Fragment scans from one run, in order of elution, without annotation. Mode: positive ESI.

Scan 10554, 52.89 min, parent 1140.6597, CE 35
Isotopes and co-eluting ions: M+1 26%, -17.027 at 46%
strong (>30%): 1081.6266 1082.5936 1122.6296
medium (5-30%): 1121.7809
weak (<5%): 1011.5840 1054.6548 1112.6060

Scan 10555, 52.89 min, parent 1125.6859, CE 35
strong (>30%): 1066.6250 1067.5663
medium (5-30%): 995.6270 996.5596 1065.6738 1106.5857 1107.5952
weak (<5%): 864.5314 1038.6765 1039.6968 1096.6400 1097.6753

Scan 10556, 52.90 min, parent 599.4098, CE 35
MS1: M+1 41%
strong (>30%): 221.2444 391.2357 507.3934 581.5104
medium (5-30%): 207.1552 233.1950 251.2218 299.3054 377.3147 387.3874 419.3698 431.3347 541.2442 543.3400

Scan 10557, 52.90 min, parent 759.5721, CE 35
strong (>30%): 280.9986 282.1819 298.8122 429.0850 478.0549 502.4824 503.1567 504.3868 553.2029 599.4186 622.0882 631.4755 736.6085 741.8491

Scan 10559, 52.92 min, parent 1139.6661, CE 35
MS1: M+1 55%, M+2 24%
strong (>30%): 1081.5341 1121.5656
weak (<5%): 1010.5536 1053.6328 1082.5300 1111.5779

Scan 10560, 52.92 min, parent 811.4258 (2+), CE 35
strong (>30%): 680.2294 736.7900 737.5632
medium (5-30%): 666.1605 680.9956 722.8304 723.5396 788.3329 793.8009 1066.3906 1164.4872 1165.4712 1166.4595 1222.5743

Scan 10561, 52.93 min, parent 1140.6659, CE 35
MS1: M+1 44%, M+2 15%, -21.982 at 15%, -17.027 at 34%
strong (>30%): 1081.5876 1082.6036 1122.5856
medium (5-30%): 1121.5890
weak (<5%): 1010.4492 1011.6024 1053.5840 1054.6976 1112.6238

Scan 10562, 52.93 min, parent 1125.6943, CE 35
strong (>30%): 1066.7748 1067.6560
medium (5-30%): 996.5931 1097.6128 1106.8325 1107.6594
weak (<5%): 995.6453 1039.5872 1065.8882 1068.5560

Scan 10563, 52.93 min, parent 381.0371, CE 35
strong (>30%): 311.9781 313.0127

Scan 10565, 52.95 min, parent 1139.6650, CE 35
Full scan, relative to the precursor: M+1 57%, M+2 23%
strong (>30%): 1081.5461 1121.5668
weak (<5%): 1010.4646 1053.5822 1082.5820 1111.6458

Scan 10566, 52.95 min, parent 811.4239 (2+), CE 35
strong (>30%): 680.2621 736.7745 737.5563
medium (5-30%): 666.5478 680.9704 722.9045 727.9083 788.5269 793.3707 794.1633 1066.3713 1164.4684 1165.5439 1222.5198

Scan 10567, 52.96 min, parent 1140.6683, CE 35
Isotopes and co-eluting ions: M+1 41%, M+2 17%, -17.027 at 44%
strong (>30%): 1082.5913 1122.5698
medium (5-30%): 1081.5917 1121.7048
weak (<5%): 1011.6112 1054.6757 1083.4514 1112.5410

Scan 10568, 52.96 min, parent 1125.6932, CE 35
strong (>30%): 1066.6111 1067.6422
medium (5-30%): 996.5416 1106.8556 1107.6531
weak (<5%): 995.5498 1039.6694 1097.6469

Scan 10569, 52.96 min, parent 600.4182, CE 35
strong (>30%): 221.1533 352.2555 508.3893 520.2787 582.4225
medium (5-30%): 237.2663 286.2321 299.2452 303.2427 313.2932 454.2463 478.9919 507.5661 583.1940

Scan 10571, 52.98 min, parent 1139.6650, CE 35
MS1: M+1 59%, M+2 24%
strong (>30%): 1081.5184 1121.5896
weak (<5%): 1010.5522 1053.5522 1082.4290 1111.6262

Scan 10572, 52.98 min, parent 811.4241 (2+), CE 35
strong (>30%): 680.5287 737.0518
medium (5-30%): 666.3130 679.9117 722.8324 728.1653 736.4475 788.5142 793.6649 1066.4874 1164.5706 1165.5308 1166.5211 1222.5492

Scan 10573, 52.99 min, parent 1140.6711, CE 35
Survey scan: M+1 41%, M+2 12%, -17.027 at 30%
strong (>30%): 1082.5829 1122.5886
medium (5-30%): 1081.7504 1121.7750
weak (<5%): 1011.5491 1054.6780 1083.6182 1112.5754

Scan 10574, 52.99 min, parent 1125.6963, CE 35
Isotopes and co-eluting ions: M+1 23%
strong (>30%): 1066.5444 1067.5972
medium (5-30%): 995.6150 996.6047 1106.6199 1107.6091
weak (<5%): 1038.5364 1039.6575 1096.6440 1097.6633

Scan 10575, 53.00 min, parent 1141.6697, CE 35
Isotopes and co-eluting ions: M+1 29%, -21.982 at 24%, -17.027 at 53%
strong (>30%): 1082.5847 1083.5311 1123.5505
medium (5-30%): 1122.5134
weak (<5%): 1011.5731 1012.6294 1055.6162 1081.6305 1084.4285 1112.5996 1113.6123

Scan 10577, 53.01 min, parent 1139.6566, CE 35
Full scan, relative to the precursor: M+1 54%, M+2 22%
strong (>30%): 1081.5249 1121.5723
medium (5-30%): 1082.5720
weak (<5%): 1010.5521 1053.5837 1111.5330

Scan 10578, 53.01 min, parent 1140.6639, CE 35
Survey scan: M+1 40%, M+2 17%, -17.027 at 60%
strong (>30%): 1081.6008 1082.6003 1121.6218 1122.6130
weak (<5%): 1010.5557 1011.5657 1053.5450 1054.5948 1111.6235 1112.5830

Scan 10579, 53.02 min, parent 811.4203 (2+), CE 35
strong (>30%): 680.4199 736.9446
medium (5-30%): 666.5427 723.0380 728.4468 737.9684 788.5437 793.6154 1066.4978 1164.5135 1165.5270 1222.3933
weak (<5%): 681.5196 1166.4174

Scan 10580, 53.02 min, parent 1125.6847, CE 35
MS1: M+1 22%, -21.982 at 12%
strong (>30%): 1066.6024 1067.6064
medium (5-30%): 995.6506 1106.6318 1107.6150
weak (<5%): 864.5601 996.6174 1038.7457 1039.7498 1096.6719 1097.6078

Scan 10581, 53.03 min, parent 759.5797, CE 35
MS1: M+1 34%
strong (>30%): 339.2486 437.1668 438.4836 478.7017 479.3704 497.3320 503.5517 521.6534 530.8401 618.9119 631.6523 653.5733 700.6464 727.2111

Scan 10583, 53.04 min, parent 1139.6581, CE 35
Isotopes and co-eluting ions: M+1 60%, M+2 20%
strong (>30%): 1081.5168 1121.5597
weak (<5%): 1010.4917 1053.6227 1082.5938 1111.5396

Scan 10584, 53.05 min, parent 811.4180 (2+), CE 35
strong (>30%): 680.1943 736.9980
medium (5-30%): 666.1496 680.9087 722.8474 728.1223 736.3505 737.8936 788.5744 793.6642 1066.4675 1164.5107 1165.5510 1222.4939

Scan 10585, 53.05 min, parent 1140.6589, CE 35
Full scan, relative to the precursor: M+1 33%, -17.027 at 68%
strong (>30%): 1081.6042 1082.5681 1122.5983
medium (5-30%): 1121.6449
weak (<5%): 1010.5999 1011.6580 1054.5815 1112.6873

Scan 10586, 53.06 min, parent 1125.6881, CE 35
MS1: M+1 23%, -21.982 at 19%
strong (>30%): 1066.7316 1067.6180
medium (5-30%): 996.6077 1065.7927 1106.7346 1107.6108
weak (<5%): 995.6027 1039.5824 1068.5957 1097.5754

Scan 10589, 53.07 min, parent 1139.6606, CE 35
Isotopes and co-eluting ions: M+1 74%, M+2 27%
strong (>30%): 1081.5525 1121.5837
weak (<5%): 1010.4087 1053.5166 1082.6470 1111.8030 1122.6604

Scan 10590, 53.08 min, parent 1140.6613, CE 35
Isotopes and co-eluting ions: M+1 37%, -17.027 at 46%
strong (>30%): 1081.5889 1082.5890 1122.6296
medium (5-30%): 1121.6384
weak (<5%): 1010.4766 1011.5680 1053.4908 1054.6017 1083.5312 1111.5040 1112.6665

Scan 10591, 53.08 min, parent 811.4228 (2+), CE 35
strong (>30%): 680.2780 736.7875 737.4965
medium (5-30%): 666.2264 681.0705 722.9874 728.2839 788.3880 789.0157 793.3715 1066.5070 1164.5111 1165.5403 1222.5537

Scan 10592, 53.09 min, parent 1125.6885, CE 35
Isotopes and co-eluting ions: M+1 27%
strong (>30%): 1066.5244 1067.5950
medium (5-30%): 996.6678 1106.7115 1107.6086
weak (<5%): 995.7606 1039.7124 1097.7515

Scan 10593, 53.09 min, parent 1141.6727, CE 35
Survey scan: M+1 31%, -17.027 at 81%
strong (>30%): 1082.5708 1083.5740 1122.5801 1123.5963
weak (<5%): 1011.5562 1012.5175 1054.5669 1055.7175 1084.6241 1112.6202 1113.5988

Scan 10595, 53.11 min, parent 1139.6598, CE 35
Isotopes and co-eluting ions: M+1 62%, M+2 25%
strong (>30%): 1081.5967 1121.5845
weak (<5%): 1010.6143 1053.6001 1082.5294 1111.5933

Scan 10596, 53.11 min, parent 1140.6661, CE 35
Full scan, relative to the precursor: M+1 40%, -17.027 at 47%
strong (>30%): 1081.5946 1082.5828 1121.6079 1122.6218
weak (<5%): 1010.5522 1011.5458 1053.5796 1054.5803 1111.6743 1112.5345

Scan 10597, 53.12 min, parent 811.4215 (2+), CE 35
strong (>30%): 680.2236 736.7274 737.3766
medium (5-30%): 666.1837 666.9193 680.9352 722.7867 788.3101 789.0545 793.6462 1066.5789 1164.5352 1165.5513 1222.5427

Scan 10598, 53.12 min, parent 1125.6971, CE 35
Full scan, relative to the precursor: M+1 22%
strong (>30%): 1066.7970 1067.6440
medium (5-30%): 995.5991 996.6410 1066.0647 1106.6487 1107.5734
weak (<5%): 864.5762 994.9233 1038.6130 1039.6064 1096.7821 1097.6771

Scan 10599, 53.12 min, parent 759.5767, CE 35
strong (>30%): 281.2252 328.3333 430.0896 496.4940 502.3635 519.5596 553.3434 579.0455 741.2213
medium (5-30%): 282.1362 431.1202 558.7607 560.4799 642.6469

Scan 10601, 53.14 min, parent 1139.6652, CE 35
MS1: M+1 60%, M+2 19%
strong (>30%): 1081.5433 1121.5358
weak (<5%): 1010.5093 1053.4962 1082.6252 1111.5657

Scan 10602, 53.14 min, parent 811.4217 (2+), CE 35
strong (>30%): 680.2458 736.7820 737.4642
medium (5-30%): 666.2245 681.0189 723.0217 728.0268 788.4742 793.8420 1066.4863 1164.4548 1165.5057 1166.5490 1222.5598

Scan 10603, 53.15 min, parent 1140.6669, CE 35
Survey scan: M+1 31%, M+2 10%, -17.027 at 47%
strong (>30%): 1081.6289 1082.5685 1121.5663 1122.5587
weak (<5%): 1010.5188 1011.5549 1053.5820 1054.5676 1111.5264 1112.6060

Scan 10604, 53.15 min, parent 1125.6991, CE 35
strong (>30%): 1066.5265 1067.5912
medium (5-30%): 996.6859 1106.6505 1107.6133
weak (<5%): 865.6349 995.6196 1039.6929 1097.6685

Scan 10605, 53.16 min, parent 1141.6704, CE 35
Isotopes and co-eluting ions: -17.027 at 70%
strong (>30%): 1082.5272 1083.5488 1122.5803 1123.6062
weak (<5%): 1011.5267 1012.6116 1054.6294 1055.6082 1112.5471 1113.7333

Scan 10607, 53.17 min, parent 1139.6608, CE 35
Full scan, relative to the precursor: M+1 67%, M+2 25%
strong (>30%): 1081.5212 1121.5813
weak (<5%): 1010.5686 1053.6110 1082.7017 1111.7085

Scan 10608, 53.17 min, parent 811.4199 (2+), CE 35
strong (>30%): 680.4075 737.0803
medium (5-30%): 666.2349 722.8156 728.0085 736.4710 788.3728 789.0516 793.6331 1066.4387 1164.5406 1165.5111 1166.6047 1222.5114

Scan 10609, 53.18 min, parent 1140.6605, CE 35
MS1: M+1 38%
strong (>30%): 1081.6072 1082.5793 1121.6265 1122.5837
weak (<5%): 1010.4380 1011.5896 1053.6161 1054.5422 1111.6101 1112.6860

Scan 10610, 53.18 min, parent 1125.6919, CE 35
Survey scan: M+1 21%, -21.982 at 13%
strong (>30%): 1067.6627
medium (5-30%): 996.6246 1066.8094 1107.6461
weak (<5%): 995.6659 1039.6901 1065.8496 1068.6855 1097.6925

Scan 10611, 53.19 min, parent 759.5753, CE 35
strong (>30%): 281.1885 479.2521 497.1796 502.9827 553.6169 630.8328 741.4523 743.9281
medium (5-30%): 437.4738 495.1486 504.4867 599.7007 655.4452 753.5090

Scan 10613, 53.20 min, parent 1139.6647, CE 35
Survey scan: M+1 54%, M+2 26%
strong (>30%): 1081.5583 1121.6094
weak (<5%): 1010.4780 1053.4829 1082.5524 1111.5406

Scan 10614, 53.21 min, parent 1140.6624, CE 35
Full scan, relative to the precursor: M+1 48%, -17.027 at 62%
strong (>30%): 1081.6084 1082.5768 1121.5637 1122.5378
weak (<5%): 1010.5327 1011.5103 1053.5637 1054.6702 1111.5848 1112.5851

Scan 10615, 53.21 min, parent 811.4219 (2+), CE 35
strong (>30%): 680.2496 736.7725 737.4929
medium (5-30%): 666.2081 680.9974 722.9459 788.5453 793.6852 802.0891 1066.4634 1164.6580 1165.5082 1166.4832 1222.5933

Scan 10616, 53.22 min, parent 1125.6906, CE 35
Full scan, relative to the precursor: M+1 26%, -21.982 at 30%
strong (>30%): 1066.5801 1067.6233
medium (5-30%): 995.5742 996.6086 1106.6196 1107.6479
weak (<5%): 1038.6630 1039.6221 1096.5959 1097.6910

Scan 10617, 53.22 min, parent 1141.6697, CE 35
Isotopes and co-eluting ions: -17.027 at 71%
strong (>30%): 1082.5790 1083.5964 1123.5438
medium (5-30%): 1122.5710
weak (<5%): 1011.5553 1012.5583 1054.6768 1055.6387 1112.5962 1113.5360

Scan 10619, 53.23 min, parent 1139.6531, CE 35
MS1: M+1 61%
strong (>30%): 1081.5428 1121.5737
weak (<5%): 1010.4902 1053.7062 1082.5574 1111.6550

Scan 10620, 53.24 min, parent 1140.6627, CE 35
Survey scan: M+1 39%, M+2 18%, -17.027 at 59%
strong (>30%): 1081.5508 1082.5393 1122.5706
medium (5-30%): 1121.6173
weak (<5%): 1010.5031 1011.5321 1053.7178 1054.6904 1083.5813 1111.4834 1112.5543

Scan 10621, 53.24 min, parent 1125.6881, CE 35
strong (>30%): 1066.6079 1067.6102
medium (5-30%): 995.6672 1106.6462 1107.6135
weak (<5%): 996.6151 1038.5331 1039.6658 1096.5480 1097.6157

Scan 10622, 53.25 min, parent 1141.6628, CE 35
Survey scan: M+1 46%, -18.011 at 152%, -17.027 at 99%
strong (>30%): 1082.6289 1083.5659 1123.5466
medium (5-30%): 1081.7734 1122.5496
weak (<5%): 1011.5049 1012.5798 1055.6458 1113.6106

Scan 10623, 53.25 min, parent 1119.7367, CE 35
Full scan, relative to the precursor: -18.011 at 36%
strong (>30%): 663.1866 732.6534 836.4789 963.1667 1008.7635 1031.4641 1047.2123 1061.9811 1075.6353 1089.5278
medium (5-30%): 877.6787 901.7097 962.5594 979.1575

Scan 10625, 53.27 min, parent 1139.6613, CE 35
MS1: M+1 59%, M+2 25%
strong (>30%): 1081.5452 1121.6047
weak (<5%): 1010.5894 1053.5292 1082.5525 1111.5988

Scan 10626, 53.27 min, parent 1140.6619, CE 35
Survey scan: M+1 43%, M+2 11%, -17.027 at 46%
strong (>30%): 1081.5444 1082.5775 1122.5837
medium (5-30%): 1121.6438
weak (<5%): 1011.6283 1054.6515 1083.5381 1112.4717

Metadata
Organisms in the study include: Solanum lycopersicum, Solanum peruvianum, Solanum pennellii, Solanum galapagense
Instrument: LTQ-FT (Thermo Fisher Scientific)
Run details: cultivar: LA1589; organism: Solanum pimpinellifolium; tissue: fruit
Title: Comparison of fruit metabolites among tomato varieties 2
